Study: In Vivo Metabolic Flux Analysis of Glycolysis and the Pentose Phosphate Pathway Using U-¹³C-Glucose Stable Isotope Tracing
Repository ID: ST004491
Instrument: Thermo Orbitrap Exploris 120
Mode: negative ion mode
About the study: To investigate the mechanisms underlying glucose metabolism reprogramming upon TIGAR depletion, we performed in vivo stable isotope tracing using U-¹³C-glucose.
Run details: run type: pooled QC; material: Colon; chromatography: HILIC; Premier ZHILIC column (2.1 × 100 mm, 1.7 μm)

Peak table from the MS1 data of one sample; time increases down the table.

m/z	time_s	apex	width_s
226.0125	98	1.0e5	10
178.9838	98	3.5e4	9
351.2176	98	3.4e4	7
234.0984	98	3.4e4	4
374.9923	98	3.1e4	10
154.9474	99	2.2e5	10
283.0286	99	8.1e4	11
288.8988	99	3.9e4	11
190.9860	99	3.9e4	23
336.9929	99	3.5e4	11
299.0062	99	3.0e4	10
359.0147	99	1.3e5	12
196.9944	99	9.0e4	10
229.0569	99	5.6e4	4
228.0094	99	4.0e4	9
245.0344	99	3.1e4	5
298.1148	99	3.0e4	5
270.0834	99	2.9e4	5
172.9580	100	1.5e5	10
176.0387	100	1.3e5	4
379.0038	100	9.6e4	11
232.9248	100	4.0e4	10
169.0480	100	3.2e4	5
263.0231	100	4.1e4	4
176.0136	101	8.2e4	3
170.8332	102	4.4e4	11
237.0916	102	3.6e4	4
172.8303	102	3.0e4	5
225.0076	102	2.7e4	3
220.9850	102	8.3e4	3
263.9697	102	4.4e4	3
198.9042	102	4.3e4	4
171.8853	102	3.9e4	4
387.0330	102	3.4e4	3
280.9542	102	3.2e4	3
245.0214	102	3.0e4	2
364.9996	103	2.1e5	3
291.8892	103	1.7e5	2
293.8861	103	1.3e5	2
305.0301	103	1.3e5	3
321.0075	103	9.4e4	3
279.9568	103	8.4e4	3
255.9126	103	8.3e4	2
161.9137	103	7.0e4	3
244.9329	103	6.9e4	2
318.9081	103	6.4e4	2
278.9591	103	6.3e4	2
266.9366	103	5.3e4	2
308.0045	103	4.5e4	3
164.0177	103	3.7e4	3
161.0028	103	3.3e4	3
257.9094	103	3.0e4	2
154.8746	103	2.9e4	2
282.9314	103	2.7e4	2
295.8830	103	2.7e4	2
245.0088	103	5.0e4	3
159.0150	104	1.2e5	3
185.0003	104	9.2e4	3
174.9925	104	8.3e4	43
315.0519	104	4.3e4	2
200.9743	104	3.4e4	2
260.9861	104	2.7e4	2
337.0342	104	1.2e5	2
173.0304	104	6.4e4	3
353.0070	104	4.0e4	2
189.0082	104	4.0e4	2
188.9820	105	9.5e4	2
186.1136	105	9.2e4	4
150.0184	105	5.0e4	4
277.0198	105	3.9e4	3
266.9667	105	3.1e4	3
233.0166	105	8.9e4	3
193.0717	105	7.6e4	4
253.0929	105	3.1e4	3
341.0153	106	2.7e5	3
293.0378	106	1.5e5	3
309.0153	106	1.4e5	3
251.9514	106	9.2e4	4
385.0501	106	8.6e4	2
296.0120	106	6.3e4	3
326.9880	106	6.0e4	3
327.9855	106	5.7e4	4
311.9899	106	4.2e4	3
167.0209	106	3.6e4	3
330.9959	106	2.7e4	3
268.9932	106	2.7e4	2
315.0197	106	7.2e4	3
248.9568	106	4.0e4	4
257.1758	106	3.6e4	7
267.9647	106	3.0e4	4
189.0038	108	2.8e4	4
249.0075	108	1.8e5	2
161.0218	108	9.2e4	2
160.0377	108	7.9e4	2
237.0916	108	3.4e4	4
227.0742	108	3.0e4	3
365.0503	109	1.3e5	6
384.0118	109	4.6e4	6
259.9810	109	4.2e4	3
210.0442	109	3.6e4	3
